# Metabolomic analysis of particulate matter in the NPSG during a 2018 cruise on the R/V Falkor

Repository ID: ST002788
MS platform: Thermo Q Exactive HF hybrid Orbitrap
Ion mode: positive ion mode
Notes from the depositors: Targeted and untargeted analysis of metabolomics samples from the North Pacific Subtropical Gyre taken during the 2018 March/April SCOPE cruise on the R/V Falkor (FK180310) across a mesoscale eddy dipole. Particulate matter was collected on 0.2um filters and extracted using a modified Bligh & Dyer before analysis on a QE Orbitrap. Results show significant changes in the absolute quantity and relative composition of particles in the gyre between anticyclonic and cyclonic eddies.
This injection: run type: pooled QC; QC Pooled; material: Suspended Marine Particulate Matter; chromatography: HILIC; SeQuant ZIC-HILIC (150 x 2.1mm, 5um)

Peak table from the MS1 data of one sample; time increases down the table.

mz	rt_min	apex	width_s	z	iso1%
183.138	1.10	6.0e4	49	-	-
284.197	1.10	5.6e4	11	-	-
239.089	1.10	5.0e4	11	-	-
167.143	1.10	5.0e4	10	-	-
351.221	1.11	6.1e4	38	-	-
244.191	1.11	5.7e4	30	-	-
462.270	1.11	5.4e4	26	-	-
384.979	1.13	7.8e4	15	-	-
80.949	1.13	6.6e4	36	-	-
147.984	1.13	6.6e4	69	-	-
133.105	1.13	6.3e4	29	-	-
309.131	1.13	6.3e4	26	-	-
165.128	1.13	6.2e4	38	-	-
202.108	1.13	5.8e4	28	-	-
177.091	1.13	5.6e4	11	-	-
357.153	1.13	5.1e4	27	-	-
289.165	1.14	5.8e4	21	-	-
167.118	1.14	5.6e4	16	-	-
354.940	1.14	5.0e4	7	-	-
63.064	1.16	6.5e4	35	-	-
111.040	1.16	5.5e4	10	-	-
323.147	1.16	5.1e4	19	-	-
306.155	1.17	7.0e4	71	-	-
197.154	1.19	6.8e4	45	-	-
424.255	1.19	5.9e4	9	-	-
153.128	1.19	5.6e4	17	-	-
425.215	1.19	5.0e4	8	-	-
400.993	1.20	6.2e4	16	-	-
105.045	1.20	6.1e4	24	-	-
295.190	1.20	5.2e4	7	-	-
280.264	1.22	5.9e4	57	-	-
293.136	1.22	5.7e4	16	-	-
227.937	1.22	5.3e4	11	-	-
368.228	1.23	5.7e4	18	-	-
73.533	1.23	4.8e4	6	-	-
385.221	1.25	5.3e4	19	-	-
339.921	1.25	5.1e4	6	-	-
149.082	1.25	4.7e4	10	-	-
112.084	1.28	5.3e4	18	-	-
290.269	1.28	5.3e4	14	-	-
